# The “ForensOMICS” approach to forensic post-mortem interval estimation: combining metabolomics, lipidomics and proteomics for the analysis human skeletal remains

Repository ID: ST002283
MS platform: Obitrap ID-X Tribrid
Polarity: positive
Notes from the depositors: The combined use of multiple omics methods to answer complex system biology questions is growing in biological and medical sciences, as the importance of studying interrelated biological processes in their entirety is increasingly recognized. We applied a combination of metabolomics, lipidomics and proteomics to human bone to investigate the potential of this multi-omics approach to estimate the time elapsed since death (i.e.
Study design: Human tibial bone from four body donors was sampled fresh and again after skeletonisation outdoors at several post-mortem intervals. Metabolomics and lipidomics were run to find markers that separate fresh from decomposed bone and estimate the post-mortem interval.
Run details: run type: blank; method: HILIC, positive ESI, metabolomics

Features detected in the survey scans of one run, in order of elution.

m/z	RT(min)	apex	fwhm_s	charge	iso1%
553.020	9.60	2.6e4	19	-	-
595.842	9.60	2.3e4	30	-	-
261.131	9.61	5.9e4	18	-	-
692.834	9.61	4.2e4	17	-	-
673.496	9.61	3.2e4	9	-	-
479.309	9.61	3.0e4	18	-	-
710.448	9.61	2.7e4	29	-	-
524.374	9.61	2.7e4	6	-	-
525.288	9.61	2.7e4	29	-	-
921.690	9.61	2.5e4	14	-	-
549.061	9.61	3.4e4	20	-	-
663.829	9.61	2.5e4	26	-	-
628.858	9.61	2.4e4	23	-	-
554.059	9.65	3.6e4	6	-	-
626.063	9.65	2.8e4	13	-	-
656.530	9.65	2.5e4	40	-	-
539.383	9.65	2.5e4	34	-	-
607.764	9.65	2.4e4	8	-	-
417.289	9.65	2.3e4	7	-	-
467.301	9.66	3.5e4	8	-	-
843.582	9.66	3.4e4	9	-	-
300.895	9.66	3.3e4	37	-	-
673.998	9.66	2.8e4	15	-	-
793.064	9.66	2.7e4	9	-	-
453.325	9.66	2.7e4	116	2	76
598.085	9.66	2.7e4	12	-	-
490.869	9.66	2.6e4	32	-	-
666.422	9.69	2.9e4	16	-	-
523.669	9.71	2.4e4	10	-	-
602.859	9.74	2.7e4	33	-	-
388.851	9.74	2.5e4	12	-	-
482.856	9.75	2.9e4	12	-	-
122.081	9.76	9.1e4	5	-	-
214.133	9.76	5.1e4	7	-	-
800.560	9.76	2.7e4	22	-	-
622.440	9.76	2.5e4	5	-	-
583.410	9.79	3.0e4	5	-	-
534.872	9.79	2.9e4	34	-	-
577.868	9.79	2.6e4	14	-	-
417.289	9.79	2.5e4	7	-	-
880.614	9.80	3.0e4	32	-	-
578.413	9.81	3.1e4	12	-	-
179.035	9.85	2.6e4	34	-	-
731.959	9.86	6.1e4	8	-	-
607.457	9.86	3.7e4	6	2	41
739.536	9.86	3.2e4	5	-	-
568.478	9.86	2.8e4	73	-	-
536.403	9.86	2.7e4	51	-	-
538.345	9.86	2.5e4	5	-	-
533.842	9.86	2.3e4	10	-	-
243.941	9.88	2.6e4	43	-	-
506.392	9.89	2.3e4	27	-	-
414.868	9.90	2.7e4	71	-	-
190.794	9.91	5.5e4	8	3	43
173.459	9.91	5.5e4	2	-	-
582.371	9.91	2.7e4	4	-	-
740.037	9.91	2.4e4	11	-	-
119.118	9.92	4.0e4	4	-	-
523.669	9.92	2.3e4	15	-	-
174.459	9.93	1.5e5	11	3	44
256.151	9.93	5.7e4	9	-	-
496.998	9.93	2.5e4	25	-	-
865.595	9.93	2.3e4	17	-	-
636.780	9.94	2.9e4	7	-	-
508.994	9.95	3.1e4	26	-	-
607.763	9.95	2.3e4	6	-	-
198.120	9.96	2.7e4	15	-	-
923.637	9.96	2.5e4	26	2	76
563.431	9.96	2.3e4	5	-	-
568.734	9.97	3.6e4	16	-	-
173.461	9.97	2.8e4	4	-	-
651.484	9.97	3.1e4	8	2	93
265.156	9.99	4.8e4	6	2	41
583.410	9.99	3.4e4	13	-	-
629.470	9.99	3.4e4	26	-	-
519.377	9.99	2.6e4	16	-	-
636.416	9.99	2.5e4	16	-	-
582.371	9.99	2.5e4	4	-	-
181.463	10.00	4.6e4	7	3	50
695.510	10.02	2.9e4	23	-	-
524.708	10.03	2.9e4	15	-	-
611.388	10.08	3.1e4	30	-	-
739.536	10.08	2.8e4	13	-	-
673.998	10.08	2.6e4	29	-	-
538.345	10.08	2.4e4	12	-	-
508.325	10.09	6.2e4	13	-	-
179.791	10.09	4.1e4	7	-	-
173.459	10.10	9.4e4	2	-	-
235.078	10.10	5.0e4	3	-	-
568.399	10.10	3.5e4	10	-	-
583.075	10.10	3.1e4	54	-	-
793.064	10.10	3.0e4	25	-	-
800.560	10.10	2.6e4	41	-	-
347.280	10.10	2.6e4	44	-	-
460.312	10.11	7.6e4	30	-	-
696.011	10.11	2.5e4	16	-	-
629.972	10.11	2.4e4	15	-	-
622.395	10.13	2.4e4	10	-	-
688.435	10.13	2.4e4	16	-	-
901.625	10.14	4.0e4	12	-	-
466.410	10.16	2.7e4	75	-	-
568.734	10.16	2.5e4	21	-	-
519.377	10.18	3.1e4	25	-	-
173.461	10.20	3.5e4	8	-	-
626.063	10.22	2.6e4	6	-	-
196.138	10.24	3.9e4	9	-	-
244.085	10.27	3.1e4	3	-	-
583.410	10.28	2.8e4	21	-	-
164.930	10.29	4.3e4	117	-	-
493.650	10.30	5.7e4	11	-	-
539.383	10.30	3.2e4	24	-	-
553.020	10.30	2.9e4	23	-	-
636.780	10.30	2.7e4	22	-	-
778.547	10.30	2.7e4	42	-	-
666.422	10.30	2.5e4	17	-	-
822.071	10.32	4.4e4	2	-	-
616.959	10.32	3.0e4	17	-	-
593.088	10.32	2.9e4	41	-	-
651.455	10.32	2.6e4	22	-	-
184.122	10.35	4.8e4	65	-	-
191.801	10.35	3.6e4	7	-	-
739.536	10.35	2.7e4	11	-	-
663.453	10.35	2.6e4	135	-	-
469.862	10.35	2.3e4	9	-	-
594.946	10.35	2.3e4	10	-	-
539.049	10.38	4.6e4	11	-	-
468.389	10.38	3.0e4	86	-	-
191.466	10.39	8.1e4	6	-	-
328.233	10.40	1.3e5	165	-	-
173.460	10.40	6.1e4	6	-	-
548.364	10.40	5.3e4	15	-	-
717.522	10.40	4.7e4	8	-	-
508.994	10.40	4.1e4	5	-	-
880.615	10.40	3.7e4	16	-	-
235.164	10.40	3.5e4	6	2	46
523.669	10.40	3.1e4	3	-	-
445.288	10.40	3.1e4	24	-	-
696.011	10.40	2.8e4	23	-	-
651.985	10.40	2.5e4	20	-	-
304.895	10.40	2.4e4	12	-	-
629.972	10.40	2.3e4	19	-	-
534.052	10.43	5.2e4	47	-	-
582.371	10.43	2.3e4	5	-	-
553.724	10.47	3.3e4	14	-	-
655.415	10.47	2.4e4	4	-	-
446.260	10.53	2.6e4	18	-	-
524.708	10.53	2.4e4	5	-	-
858.100	10.54	7.5e4	12	-	-
563.402	10.54	6.3e4	44	3	65
621.770	10.54	4.7e4	15	3	122
478.975	10.54	4.5e4	15	3	108
568.735	10.54	4.1e4	5	3	78
380.337	10.54	3.5e4	50	-	-
563.430	10.54	3.4e4	19	-	-
585.444	10.54	3.3e4	22	-	-
467.301	10.54	3.3e4	29	-	-
651.121	10.54	3.1e4	17	3	87
539.383	10.54	3.0e4	34	-	-
607.763	10.54	2.5e4	68	-	-
365.106	10.55	1.9e5	3	1	14
433.093	10.55	2.5e4	4	-	-
739.536	10.55	2.3e4	19	2	137
771.051	10.56	3.4e4	44	-	-
629.470	10.56	3.1e4	8	-	-
554.059	10.56	3.1e4	20	-	-
190.794	10.59	3.3e4	8	-	-
521.772	10.61	2.7e4	10	-	-
555.855	10.61	2.3e4	9	-	-
582.371	10.62	2.5e4	10	-	-
640.403	10.64	2.3e4	6	-	-
793.064	10.66	2.9e4	17	-	-
538.345	10.67	2.9e4	31	-	-
536.403	10.67	2.6e4	50	-	-
504.338	10.68	5.4e4	66	-	-
800.559	10.68	2.4e4	4	-	-
385.299	10.70	2.5e4	10	-	-
469.862	10.70	2.5e4	7	-	-
592.753	10.71	5.4e4	38	-	-
773.617	10.71	3.5e4	7	-	-
713.009	10.71	3.4e4	5	-	-
636.445	10.71	2.8e4	21	-	-
611.721	10.71	2.6e4	11	-	-
688.434	10.71	2.4e4	26	-	-
534.387	10.74	4.4e4	6	-	-
179.035	10.74	2.6e4	23	-	-
640.403	10.74	2.5e4	4	-	-
538.344	10.75	2.4e4	5	-	-
555.854	10.76	2.4e4	8	-	-
567.695	10.78	3.2e4	26	-	-
668.983	10.78	3.1e4	8	-	-
710.448	10.78	2.9e4	13	-	-
319.284	10.78	2.6e4	6	-	-
328.196	10.78	2.5e4	70	-	-
511.828	10.78	2.4e4	7	-	-
864.037	10.78	2.4e4	15	-	-
116.070	10.78	2.3e4	10	-	-
220.934	10.79	1.3e5	178	-	-
215.490	10.79	3.6e4	6	-	-
761.548	10.80	2.5e4	29	-	-
596.712	10.82	4.6e4	6	-	-
